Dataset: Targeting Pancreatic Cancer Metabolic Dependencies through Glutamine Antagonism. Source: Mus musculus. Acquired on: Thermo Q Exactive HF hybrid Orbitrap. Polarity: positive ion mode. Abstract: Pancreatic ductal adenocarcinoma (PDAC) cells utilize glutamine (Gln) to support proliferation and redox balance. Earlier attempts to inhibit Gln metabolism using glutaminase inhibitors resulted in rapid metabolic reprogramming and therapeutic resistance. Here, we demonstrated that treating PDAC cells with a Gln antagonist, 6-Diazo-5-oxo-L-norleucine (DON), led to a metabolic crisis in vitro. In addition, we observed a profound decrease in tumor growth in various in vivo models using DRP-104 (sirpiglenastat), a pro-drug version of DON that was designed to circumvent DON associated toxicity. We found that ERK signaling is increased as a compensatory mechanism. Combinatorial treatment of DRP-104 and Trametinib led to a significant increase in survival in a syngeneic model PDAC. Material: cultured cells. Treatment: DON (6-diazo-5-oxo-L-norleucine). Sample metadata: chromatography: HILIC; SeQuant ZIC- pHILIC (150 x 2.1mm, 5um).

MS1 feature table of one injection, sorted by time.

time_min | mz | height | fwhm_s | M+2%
24.83 | 152.9483 | 7.1e4 | 29 | -
24.83 | 121.8206 | 7.0e4 | 16 | -
24.83 | 674.8367 | 7.0e4 | 13 | -
24.83 | 340.7693 | 6.8e4 | 19 | -
24.83 | 553.3104 | 6.8e4 | 11 | -
24.83 | 844.7210 | 6.6e4 | 14 | -
24.83 | 855.7635 | 6.1e4 | 11 | -
24.83 | 317.9155 | 6.0e4 | 15 | -
24.83 | 77.9740 | 5.8e4 | 13 | -
24.83 | 862.8102 | 5.7e4 | 18 | -
24.83 | 635.3194 | 5.6e4 | 15 | -
24.83 | 870.2616 | 5.0e4 | 21 | -
24.83 | 542.3200 | 4.6e4 | 9 | -
24.83 | 500.3286 | 4.3e4 | 7 | -
24.83 | 380.7392 | 4.3e4 | 23 | -
24.83 | 357.9885 | 4.1e4 | 32 | -
24.83 | 93.7352 | 3.9e4 | 27 | -
24.83 | 105.2249 | 3.4e4 | 19 | -
24.86 | 625.7863 | 2.2e5 | 13 | -
24.86 | 78.0189 | 2.2e5 | 7 | -
24.86 | 760.7910 | 1.9e5 | 18 | -
24.86 | 234.8530 | 1.6e5 | 23 | -
24.86 | 274.8286 | 1.4e5 | 19 | -
24.86 | 643.8360 | 1.4e5 | 11 | -
24.86 | 128.6355 | 1.4e5 | 29 | -
24.86 | 128.9710 | 1.3e5 | 18 | -
24.86 | 129.2727 | 1.3e5 | 13 | -
24.86 | 128.9761 | 1.2e5 | 19 | -
24.86 | 129.0575 | 1.2e5 | 14 | -
24.86 | 848.7184 | 9.7e4 | 10 | -
24.86 | 360.8769 | 9.2e4 | 16 | -
24.86 | 214.0282 | 9.0e4 | 38 | -
24.86 | 121.9004 | 8.3e4 | 15 | -
24.86 | 822.7390 | 8.2e4 | 16 | -
24.86 | 128.9746 | 8.0e4 | 25 | -
24.86 | 771.7826 | 7.5e4 | 11 | -
24.86 | 168.9066 | 7.5e4 | 16 | -
24.86 | 817.7190 | 7.4e4 | 21 | -
24.86 | 253.0587 | 7.3e4 | 13 | -
24.86 | 455.8634 | 7.2e4 | 18 | -
24.86 | 753.7479 | 7.2e4 | 13 | -
24.86 | 121.9119 | 7.1e4 | 21 | -
24.86 | 976.6646 | 6.4e4 | 21 | -
24.86 | 897.7529 | 6.4e4 | 17 | -
24.86 | 464.8555 | 5.9e4 | 19 | -
24.86 | 129.0400 | 5.8e4 | 17 | -
24.86 | 655.3286 | 5.7e4 | 16 | -
24.86 | 301.4924 | 5.6e4 | 18 | -
24.86 | 93.7365 | 5.0e4 | 25 | -
24.86 | 274.7446 | 5.0e4 | 23 | -
24.86 | 359.2395 | 4.4e4 | 31 | -
24.86 | 78.0010 | 4.4e4 | 29 | -
24.86 | 121.9198 | 4.4e4 | 10 | -
24.86 | 128.9905 | 4.3e4 | 20 | -
24.86 | 606.2930 | 4.1e4 | 14 | -
24.86 | 959.7561 | 4.0e4 | 12 | -
24.89 | 121.9128 | 2.5e5 | 9 | -
24.89 | 77.9977 | 2.4e5 | 7 | -
24.89 | 121.8677 | 2.3e5 | 7 | -
24.89 | 78.0206 | 2.3e5 | 14 | -
24.89 | 78.0320 | 1.0e5 | 9 | -
24.89 | 77.9990 | 9.9e4 | 14 | -
24.89 | 78.0218 | 9.4e4 | 18 | -
24.89 | 78.0155 | 9.2e4 | 18 | -
24.89 | 121.8919 | 8.9e4 | 20 | -
24.89 | 142.9665 | 8.9e4 | 26 | -
24.89 | 128.9343 | 8.8e4 | 26 | -
24.89 | 129.0104 | 8.7e4 | 21 | -
24.89 | 128.8499 | 8.6e4 | 13 | -
24.89 | 667.7904 | 7.6e4 | 23 | -
24.89 | 488.8360 | 6.9e4 | 12 | -
24.89 | 740.7816 | 6.8e4 | 12 | -
24.89 | 488.8671 | 6.6e4 | 20 | -
24.89 | 78.0266 | 6.5e4 | 21 | -
24.89 | 923.6832 | 6.4e4 | 19 | -
24.89 | 128.9322 | 6.0e4 | 33 | -
24.89 | 128.9921 | 5.9e4 | 31 | -
24.89 | 316.9059 | 5.8e4 | 26 | -
24.89 | 121.8702 | 5.4e4 | 19 | -
24.89 | 946.7933 | 5.0e4 | 18 | -
24.89 | 129.1953 | 4.6e4 | 12 | -
24.89 | 234.7871 | 4.5e4 | 24 | -
24.89 | 520.3381 | 4.0e4 | 9 | -
24.92 | 170.9499 | 1.1e5 | 24 | -
24.92 | 78.0101 | 1.0e5 | 8 | -
24.92 | 121.8937 | 1.0e5 | 21 | -
24.92 | 78.0214 | 8.7e4 | 10 | -
24.92 | 77.9940 | 8.5e4 | 23 | -
24.92 | 78.0167 | 8.5e4 | 21 | -
24.92 | 78.0228 | 6.7e4 | 23 | -
24.92 | 121.9037 | 6.6e4 | 38 | -
24.92 | 77.9997 | 6.2e4 | 16 | -
24.92 | 121.8816 | 6.1e4 | 31 | -
24.92 | 121.8708 | 5.2e4 | 11 | -
24.92 | 136.0615 | 4.9e4 | 12 | -
24.92 | 121.8527 | 4.5e4 | 26 | -
24.95 | 121.8635 | 2.5e5 | 8 | -
24.95 | 78.0071 | 2.4e5 | 11 | -
24.95 | 121.9065 | 2.3e5 | 16 | -
24.95 | 78.0178 | 1.8e5 | 9 | -
24.95 | 128.9020 | 1.6e5 | 12 | -
24.95 | 128.9378 | 1.2e5 | 17 | -
24.95 | 78.0285 | 9.9e4 | 11 | -
24.95 | 121.8390 | 7.3e4 | 14 | -
24.95 | 77.9731 | 5.2e4 | 18 | -
24.95 | 185.1146 | 5.0e4 | 28 | -
24.95 | 128.9074 | 4.8e4 | 15 | -
24.95 | 487.3644 | 4.8e4 | 13 | -
24.95 | 447.3465 | 4.5e4 | 18 | -
24.95 | 128.9164 | 4.1e4 | 17 | -
24.97 | 77.9952 | 2.2e5 | 5 | -
24.97 | 236.0724 | 1.2e5 | 33 | -
24.99 | 77.9955 | 1.8e5 | 5 | -
24.99 | 78.0091 | 8.8e4 | 21 | -
24.99 | 121.8957 | 6.1e4 | 12 | -
24.99 | 77.9978 | 6.0e4 | 26 | -
24.99 | 250.8911 | 5.3e4 | 30 | -
24.99 | 170.0962 | 4.6e4 | 17 | -
25.01 | 121.8839 | 2.0e5 | 6 | -
25.01 | 121.8617 | 1.9e5 | 5 | -
25.01 | 487.5445 | 1.6e5 | 11 | -
25.01 | 78.0113 | 5.7e4 | 4 | -
25.03 | 128.9009 | 1.6e5 | 14 | -
25.03 | 78.0053 | 1.3e5 | 8 | -
25.03 | 128.9380 | 1.1e5 | 8 | -
25.05 | 121.9050 | 1.6e5 | 6 | -
25.05 | 77.9935 | 1.4e5 | 6 | -
25.05 | 121.8821 | 1.3e5 | 9 | -
25.05 | 121.8600 | 1.0e5 | 10 | -
25.05 | 329.0042 | 3.4e4 | 72 | -
25.08 | 103.9557 | 1.3e5 | 78 | -
25.08 | 78.0294 | 5.3e4 | 5 | -
25.08 | 212.1503 | 3.6e4 | 14 | -
25.12 | 129.0070 | 1.1e5 | 6 | -
25.12 | 152.9485 | 4.0e4 | 9 | -
25.16 | 180.9637 | 4.0e4 | 45 | -
25.16 | 115.1232 | 3.9e4 | 94 | -
25.18 | 128.9808 | 1.5e5 | 10 | -
25.47 | 212.0386 | 6.1e4 | 29 | -
25.49 | 217.1069 | 3.3e4 | 50 | -
25.54 | 212.1493 | 4.0e4 | 10 | -
25.54 | 228.1955 | 3.9e4 | 134 | -
25.56 | 186.9119 | 4.4e4 | 15 | -
25.56 | 226.9043 | 3.2e4 | 18 | -
25.60 | 139.1230 | 8.6e4 | 89 | -
25.66 | 250.8913 | 2.5e5 | 11 | -
25.66 | 290.8835 | 2.0e5 | 11 | -
25.66 | 356.8549 | 9.1e4 | 10 | -
25.66 | 396.8473 | 5.9e4 | 13 | -
25.66 | 121.8859 | 3.5e4 | 29 | -
25.68 | 212.1507 | 5.6e4 | 35 | -
25.68 | 228.0064 | 5.0e4 | 51 | -
25.68 | 412.8211 | 3.8e4 | 11 | -
25.70 | 372.8287 | 5.8e4 | 10 | -
25.72 | 184.9200 | 1.0e5 | 11 | -
25.75 | 266.8652 | 1.9e5 | 11 | -
25.75 | 306.8574 | 1.2e5 | 10 | -
25.77 | 200.8939 | 8.2e4 | 15 | -
25.77 | 388.8025 | 4.4e4 | 11 | -
25.80 | 322.8314 | 7.9e4 | 13 | -
25.82 | 282.8390 | 1.9e5 | 15 | -
25.82 | 78.9563 | 1.8e5 | 54 | -
25.82 | 404.7764 | 4.6e4 | 13 | -
25.89 | 420.7501 | 4.5e4 | 36 | -
25.91 | 216.8675 | 1.3e5 | 36 | -
25.91 | 338.8051 | 8.0e4 | 37 | -
25.94 | 298.8130 | 2.5e5 | 30 | -
25.96 | 354.7787 | 9.4e4 | 29 | -
25.96 | 421.1719 | 6.9e4 | 64 | -
25.96 | 288.0061 | 3.3e4 | 27 | -
25.98 | 96.9282 | 2.5e5 | 25 | -
25.98 | 245.9784 | 6.2e4 | 27 | -
26.05 | 314.7866 | 1.5e5 | 21 | -
26.05 | 103.9558 | 9.9e4 | 19 | -
26.05 | 232.0402 | 8.4e4 | 32 | -
26.05 | 188.1757 | 7.6e4 | 178 | -
26.05 | 316.7849 | 5.2e4 | 22 | -
26.05 | 370.7526 | 4.7e4 | 22 | -
26.05 | 436.7239 | 4.1e4 | 27 | -
26.10 | 232.8414 | 5.9e4 | 25 | -
26.12 | 300.8109 | 5.4e4 | 30 | -
26.14 | 398.7684 | 3.5e4 | 29 | -
26.16 | 138.9194 | 6.8e4 | 37 | -
26.30 | 103.9558 | 8.9e4 | 12 | -
26.32 | 404.7764 | 4.0e4 | 18 | -
26.32 | 121.8850 | 3.3e4 | 16 | -
26.34 | 322.8311 | 6.3e4 | 18 | -
26.41 | 266.8650 | 1.2e5 | 17 | -
26.41 | 200.8938 | 8.2e4 | 21 | -
26.41 | 388.8024 | 3.4e4 | 15 | -
26.44 | 306.8574 | 7.6e4 | 15 | -
26.44 | 372.8288 | 3.5e4 | 15 | -
26.48 | 212.0406 | 5.8e4 | 20 | -
26.51 | 184.9199 | 6.8e4 | 25 | -
26.53 | 180.9039 | 3.6e4 | 29 | -
26.60 | 250.8912 | 1.1e5 | 32 | -
26.65 | 290.8833 | 6.5e4 | 28 | -
26.65 | 212.0343 | 3.6e4 | 13 | -
26.69 | 103.9558 | 9.3e4 | 22 | -
26.72 | 241.1543 | 3.2e4 | 105 | -
